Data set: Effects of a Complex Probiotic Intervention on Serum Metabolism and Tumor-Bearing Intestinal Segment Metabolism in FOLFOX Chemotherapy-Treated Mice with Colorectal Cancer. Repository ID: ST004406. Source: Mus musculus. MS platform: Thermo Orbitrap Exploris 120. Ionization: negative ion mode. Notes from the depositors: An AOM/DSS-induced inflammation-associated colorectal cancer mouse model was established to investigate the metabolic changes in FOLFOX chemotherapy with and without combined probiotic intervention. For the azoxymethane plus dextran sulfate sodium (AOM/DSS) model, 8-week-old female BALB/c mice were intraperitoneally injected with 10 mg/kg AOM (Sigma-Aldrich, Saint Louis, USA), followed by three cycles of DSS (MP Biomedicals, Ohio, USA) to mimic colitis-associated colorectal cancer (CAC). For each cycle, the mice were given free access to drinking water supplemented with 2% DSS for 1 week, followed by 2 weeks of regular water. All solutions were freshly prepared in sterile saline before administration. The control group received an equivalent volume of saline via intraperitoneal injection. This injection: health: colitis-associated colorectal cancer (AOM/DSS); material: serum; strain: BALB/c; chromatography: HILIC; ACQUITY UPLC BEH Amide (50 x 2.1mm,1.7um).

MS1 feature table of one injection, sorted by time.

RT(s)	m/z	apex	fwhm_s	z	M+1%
125	189.055	2.1e5	5	-	-
125	92.927	1.7e5	7	-	-
125	846.583	1.6e5	3	-	-
125	925.746	1.4e5	5	-	-
125	172.018	1.4e5	5	-	-
125	145.050	1.4e5	5	-	-
125	162.982	1.3e5	17	-	-
125	142.050	1.2e5	12	-	-
125	313.050	1.2e5	5	-	-
125	269.211	1.1e5	21	-	-
125	672.350	4.7e5	3	-	-
125	146.982	3.5e5	6	-	-
125	174.001	3.3e5	6	-	-
125	542.344	2.5e5	3	-	-
125	448.179	2.3e5	3	-	-
125	241.216	1.9e5	67	-	-
125	269.978	1.5e5	7	-	-
125	279.998	1.1e5	5	-	-
125	329.247	6.7e4	7	-	-
126	438.297	1.1e6	3	-	-
126	144.066	6.5e5	3	-	-
126	171.027	6.3e5	12	-	-
126	119.946	3.9e5	5	-	-
126	377.195	3.3e5	2	-	-
126	295.190	3.0e5	4	-	-
126	642.339	2.9e5	5	-	-
126	600.349	1.7e5	3	-	-
126	303.126	1.4e5	3	-	-
127	648.349	8.4e5	3	-	-
127	417.118	6.9e5	3	-	-
127	330.202	4.9e5	3	-	-
127	305.142	3.1e5	4	-	-
127	621.314	2.5e5	3	-	-
127	594.295	1.5e5	4	-	-
127	413.289	8.3e4	8	-	-
127	642.090	6.4e4	42	-	-
127	618.339	1.4e6	3	1	29
127	273.170	3.4e5	7	-	-
127	877.540	2.7e5	3	-	-
127	187.001	1.6e5	11	-	-
127	497.310	1.5e5	3	-	-
127	650.363	1.2e5	3	-	-
127	94.925	9.4e4	3	-	-
127	285.270	8.7e4	58	-	-
127	138.019	6.6e4	9	-	-
127	223.027	5.4e4	9	-	-
128	540.271	8.4e5	3	1	22
128	295.129	8.0e5	3	1	17
128	407.278	5.2e5	3	1	29
128	285.206	3.5e5	5	-	-
128	530.277	3.3e5	4	1	32
128	467.300	3.2e5	4	1	38
128	230.996	1.2e5	3	-	-
128	581.362	8.3e4	5	-	-
128	274.061	8.1e4	11	-	-
128	684.100	5.2e4	7	-	-
128	250.144	3.8e4	11	-	-
129	249.078	1.2e6	3	1	9
129	381.098	6.3e5	3	-	-
129	346.077	6.3e5	3	-	-
129	628.381	6.1e5	3	1	33
129	368.058	5.5e5	3	-	-
129	175.024	8.8e4	3	-	-
129	129.019	7.9e4	12	-	-
129	223.081	7.6e4	7	-	-
129	116.928	7.5e4	18	-	-
129	298.988	5.3e4	3	-	-
129	157.123	4.5e4	34	-	-
129	248.081	3.1e5	3	-	-
129	601.345	2.3e5	3	-	-
129	97.040	9.9e4	6	-	-
129	133.031	8.9e4	7	-	-
129	241.092	7.8e4	3	-	-
129	658.335	4.8e4	3	-	-
129	153.992	4.1e4	9	-	-
129	113.035	3.4e4	9	-	-
130	516.271	1.2e6	3	1	25
130	594.339	6.5e5	4	1	29
130	111.019	5.5e5	2	-	-
130	151.061	5.4e5	6	-	-
130	296.072	4.2e5	4	-	-
130	216.980	3.9e5	4	-	-
130	222.076	2.1e5	3	-	-
130	619.456	1.7e5	7	1	42
130	761.579	1.6e5	8	-	-
130	624.350	1.6e5	2	-	-
130	131.071	1.3e5	4	-	-
130	281.175	1.2e5	16	-	-
130	89.045	1.1e5	4	-	-
130	871.688	9.2e4	6	-	-
130	205.159	6.6e4	8	-	-
130	271.050	6.2e4	3	-	-
130	840.573	5.8e4	15	-	-
130	233.077	5.3e4	3	-	-
130	255.046	5.0e4	24	-	-
130	199.133	4.6e4	6	-	-
130	255.250	4.4e4	39	-	-
130	89.040	4.2e4	4	-	-
130	177.956	4.2e4	5	-	-
130	79.957	4.1e4	8	-	-
130	671.463	3.5e4	10	-	-
131	155.009	1.1e6	4	-	-
131	239.986	4.6e5	3	-	-
131	156.990	4.5e5	8	-	-
131	269.053	1.9e5	4	-	-
131	88.040	1.4e5	9	-	-
131	311.185	9.5e4	4	-	-
131	186.087	7.9e4	7	-	-
131	83.025	7.2e4	6	-	-
131	243.967	5.4e4	9	-	-
131	171.056	5.2e4	20	-	-
131	172.030	4.8e4	8	-	-
131	171.014	4.2e4	5	-	-
131	228.027	4.0e4	11	-	-
131	223.133	3.5e4	12	-	-
131	135.045	3.3e4	7	-	-
131	178.050	3.2e4	6	-	-
131	126.055	3.2e4	13	-	-
131	643.087	3.1e4	36	-	-
131	200.060	1.6e6	3	1	9
131	141.016	1.5e6	8	1	5
131	283.190	1.0e6	6	1	19
131	445.076	5.4e5	3	1	22
131	600.349	2.9e5	3	-	-
131	147.066	2.6e5	3	-	-
131	245.083	2.1e5	3	-	-
131	508.071	1.7e5	3	-	-
131	573.314	1.7e5	3	-	-
131	546.295	1.6e5	3	-	-
131	241.118	1.6e5	3	-	-
131	816.573	1.4e5	21	1	46
131	105.044	1.3e5	2	-	-
131	199.169	6.6e4	7	-	-
131	118.992	6.4e4	14	-	-
131	110.024	6.1e4	7	-	-
131	635.282	4.3e4	7	-	-
131	293.211	3.0e4	14	-	-
132	189.040	7.5e5	3	-	-
132	596.353	1.1e5	4	-	-
132	117.055	1.1e5	7	-	-
132	121.029	1.0e5	36	-	-
132	183.015	5.2e4	4	-	-
132	167.061	5.1e4	7	-	-
132	148.970	4.1e4	27	-	-
132	132.900	3.5e4	6	-	-
132	148.040	3.0e4	37	-	-
133	246.991	7.3e5	3	-	-
133	496.303	6.4e5	3	-	-
133	255.159	5.7e5	4	1	14
133	257.175	2.2e5	4	1	18
133	173.025	1.1e5	11	-	-
133	243.898	9.9e4	11	-	-
133	231.067	7.6e4	4	-	-
133	634.334	7.1e4	6	1	43
133	169.833	6.9e4	12	-	-
133	146.024	5.5e4	42	-	-
133	154.947	5.2e4	16	-	-
133	237.185	4.2e4	5	-	-
133	143.107	4.1e4	31	-	-
133	297.279	3.8e4	38	-	-
134	302.054	2.6e5	3	-	-
134	556.324	2.0e5	3	-	-
134	277.110	1.7e5	4	-	-
134	415.196	1.3e5	3	-	-
134	100.022	6.5e4	4	-	-
134	144.012	6.4e4	4	-	-
134	232.997	5.9e4	4	-	-
134	245.894	4.9e4	10	-	-
134	182.988	4.3e4	39	-	-
134	195.932	3.3e4	12	-	-
134	127.001	1.6e5	7	-	-
134	211.946	9.0e4	16	-	-
134	190.858	8.7e4	21	-	-
134	165.836	8.3e4	14	-	-
134	165.076	7.5e4	4	-	-
134	157.011	5.1e4	4	-	-
134	279.126	4.6e4	3	-	-
134	222.951	4.5e4	25	-	-
134	167.836	4.1e4	7	-	-
134	319.226	3.6e4	15	-	-
134	207.050	2.9e4	7	-	-
134	327.218	2.4e4	5	-	-
135	200.060	1.4e6	4	-	-
135	215.072	4.6e5	6	-	-
135	263.113	4.2e5	3	-	-
135	284.124	1.3e5	3	-	-
135	540.329	1.3e5	4	1	27
135	263.094	6.3e4	3	-	-
135	802.558	4.7e4	4	-	-
135	564.329	4.1e4	3	-	-
135	248.131	3.1e4	4	-	-
135	747.563	2.8e4	3	-	-
135	217.061	2.2e4	17	-	-
136	568.360	9.5e4	5	-	-
136	158.118	9.4e4	4	-	-
136	188.971	8.6e4	4	-	-
136	278.054	5.5e4	3	-	-
136	187.009	5.1e4	5	-	-
136	532.266	4.4e4	3	-	-
136	395.099	3.5e4	4	-	-
136	171.946	3.4e4	7	-	-
137	306.057	1.2e6	4	1	9
137	242.077	8.3e5	4	1	10
137	328.039	4.6e5	4	1	14
137	269.066	4.1e5	4	-	-
137	202.987	2.3e5	5	1	13
137	253.144	1.7e5	4	1	11
137	188.092	1.5e5	3	-	-
137	225.926	1.2e5	17	-	-
137	153.030	1.1e5	3	-	-
137	344.013	9.8e4	4	-	-
137	301.020	8.5e4	4	-	-
137	183.040	6.1e4	4	-	-
137	350.063	5.3e4	3	-	-
137	610.334	5.3e4	3	-	-
137	302.098	4.6e4	4	-	-
137	142.975	4.2e4	6	-	-
137	225.185	3.9e4	11	-	-
137	265.043	3.5e4	4	-	-
137	115.076	2.4e4	12	-	-
137	308.088	1.9e4	13	-	-
137	272.194	1.8e4	7	-	-
137	192.855	6.2e4	12	-	-
137	385.185	6.0e4	4	-	-
137	257.102	5.7e4	3	-	-
137	249.185	5.1e4	5	-	-
137	255.214	3.5e4	16	-	-
137	168.836	3.2e4	9	-	-
137	213.882	3.0e4	7	-	-
137	320.098	2.5e4	5	-	-
137	279.212	2.3e4	12	-	-
138	209.948	5.7e5	13	1	12
138	697.355	1.5e5	3	1	36
138	393.263	1.2e5	5	-	-
138	170.833	5.5e4	12	-	-
138	567.316	3.5e4	3	-	-
138	217.877	3.4e4	24	-	-
138	186.863	2.4e4	10	-	-
138	595.287	2.3e4	5	-	-
138	185.154	1.9e4	19	-	-
138	282.178	1.8e4	6	-	-
138	311.168	1.8e4	18	-	-
139	556.360	1.5e5	3	-	-
139	271.191	1.2e5	9	-	-
139	346.140	4.7e4	4	-	-
139	399.165	2.1e4	7	-	-
140	307.154	1.3e5	5	-	-
140	357.213	1.1e5	3	-	-
140	263.164	5.7e4	5	-	-
140	309.170	3.6e4	9	-	-
140	220.064	3.4e4	3	-	-
140	293.092	2.8e4	3	-	-
140	231.943	2.0e4	8	-	-
140	216.980	3.7e5	4	1	7
140	137.024	6.8e4	6	-	-
140	158.939	3.2e4	19	-	-
140	133.050	3.1e4	5	-	-
140	195.905	1.8e4	8	-	-
141	230.996	9.5e5	4	1	10
141	309.100	1.5e5	3	-	-
141	245.092	1.2e5	18	-	-
141	353.929	4.4e4	3	-	-
141	252.978	4.3e4	3	-	-
141	357.135	4.0e4	4	-	-
141	410.200	3.5e4	3	-	-
141	194.045	3.5e4	5	-	-
141	175.035	2.3e4	13	-	-
141	315.974	2.2e4	3	-	-
141	337.955	2.1e4	3	-	-
141	119.976	2.1e4	15	-	-
142	277.073	2.2e5	9	1	10
142	276.077	4.6e4	10	-	-
142	268.952	3.7e4	3	-	-
142	274.104	3.3e4	14	-	-
142	241.144	2.8e4	7	-	-
142	281.263	1.9e4	14	-	-
143	269.175	4.9e5	5	1	15
143	109.040	2.7e5	17	-	-
143	686.329	9.7e4	3	-	-
143	267.159	9.4e4	5	-	-
143	223.169	5.8e4	5	-	-
143	227.103	4.7e4	3	-	-
143	283.029	4.5e4	10	-	-
143	186.077	2.7e4	7	-	-
143	189.113	2.4e4	3	-	-
143	172.097	2.3e4	4	-	-
144	141.016	1.3e6	8	-	-
144	432.184	1.9e5	3	1	22
144	388.194	1.5e5	3	1	29
144	662.329	1.3e5	3	1	34
144	642.360	8.1e4	3	-	-
144	530.278	7.6e4	3	1	32
144	246.087	2.4e4	5	-	-
144	325.201	2.2e4	7	-	-
144	257.175	2.8e5	6	1	16
144	364.212	6.3e4	2	-	-
144	640.344	5.0e4	3	-	-
144	147.066	2.0e4	11	-	-
145	283.077	1.1e6	6	1	9
145	109.040	2.5e5	3	-	-
145	295.154	5.2e4	4	-	-
145	225.795	1.8e4	6	-	-
146	188.082	8.5e5	4	1	12
146	256.058	3.0e5	6	1	12
146	386.200	1.9e5	4	1	26
146	638.329	1.4e5	2	1	36
146	251.078	8.7e4	5	-	-
146	614.329	8.1e4	3	-	-
146	242.051	3.8e5	10	1	7
146	132.867	2.2e5	20	-	-
146	285.093	1.6e5	4	-	-
146	134.865	1.6e5	13	-	-
146	525.033	8.4e4	4	-	-
146	136.863	6.8e4	13	-	-
146	222.098	4.6e4	4	-	-
146	273.090	3.4e4	3	-	-
146	175.097	3.1e4	4	-	-
146	315.071	3.1e4	4	-	-
146	367.104	3.0e4	8	-	-
146	224.803	2.3e4	16	-	-
146	319.139	2.0e4	3	-	-
147	215.032	5.6e5	8	1	7
147	643.287	2.4e5	3	-	-
147	261.087	9.7e4	4	-	-
147	258.074	7.3e4	4	-	-
147	236.078	6.6e4	4	-	-
147	144.103	3.9e4	4	-	-
147	192.052	2.3e4	3	-	-
148	130.051	5.5e5	3	1	6
148	253.092	4.5e5	4	1	10
148	193.071	2.6e5	4	-	-
148	384.184	1.7e5	3	-	-
148	229.048	7.3e4	3	-	-
148	291.088	5.5e4	3	-	-
148	163.840	5.2e4	4	-	-
148	255.246	4.0e4	12	-	-
148	299.073	3.1e4	4	-	-
148	346.024	2.3e4	8	-	-
148	391.059	2.1e4	4	-	-
148	480.118	2.1e4	8	-	-
148	308.000	1.9e4	17	-	-
148	317.074	1.9e4	9	-	-
149	599.319	3.9e5	3	-	-
149	537.233	1.3e5	3	-	-
149	459.092	8.6e4	3	-	-
149	202.108	7.0e4	3	-	-
149	336.071	6.9e4	3	-	-
149	188.092	4.2e4	4	-	-
149	251.095	2.6e4	7	-	-
149	270.108	2.4e4	4	-	-
149	539.240	3.4e4	3	-	-
149	244.896	3.1e4	16	-	-
150	595.287	1.2e6	3	1	33
150	429.081	1.9e5	3	-	-
150	261.007	6.7e4	4	-	-
150	491.336	5.7e4	7	1	36
150	515.240	3.7e4	4	-	-
151	172.830	2.9e4	23	-	-
151	213.882	1.9e4	9	-	-
152	643.287	9.0e5	2	-	-
152	645.300	1.1e5	3	-	-
152	544.266	5.7e4	11	-	-
152	237.097	3.3e4	3	-	-
152	568.266	2.8e4	9	-	-
152	704.264	3.8e5	5	-	-
152	165.005	2.7e5	4	-	-
152	717.263	2.4e5	2	-	-
152	139.026	2.3e5	4	-	-
152	267.993	2.0e5	4	-	-
152	140.010	1.9e5	4	-	-
152	212.023	1.4e5	3	-	-
152	184.012	1.2e5	4	-	-
152	194.905	1.1e5	9	-	-
152	389.020	1.0e5	3	-	-
152	367.038	9.5e4	2	-	-
152	404.994	6.9e4	3	-	-
152	359.150	6.5e4	4	-	-
152	97.004	5.6e4	3	-	-
152	300.951	5.6e4	3	-	-
152	157.036	5.1e4	6	-	-
152	253.144	4.9e4	7	-	-
152	489.971	4.7e4	3	-	-
152	401.181	4.3e4	7	-	-
152	138.987	3.7e4	16	-	-
152	368.944	3.5e4	4	-	-
152	105.989	3.3e4	8	-	-
152	299.185	3.0e4	5	-	-
152	260.077	2.6e4	9	-	-
152	283.284	2.3e4	28	-	-
152	236.991	2.2e4	14	-	-
152	277.103	2.0e4	10	-	-
153	341.083	4.7e5	11	-	-
153	109.040	4.3e5	10	1	8
153	327.216	3.1e5	4	1	15
153	123.902	2.9e5	41	-	-
153	358.168	2.6e5	4	1	19
153	106.041	2.4e5	33	-	-
153	96.020	1.3e5	4	-	-
153	204.029	1.1e5	6	-	-
153	200.042	8.0e4	6	-	-
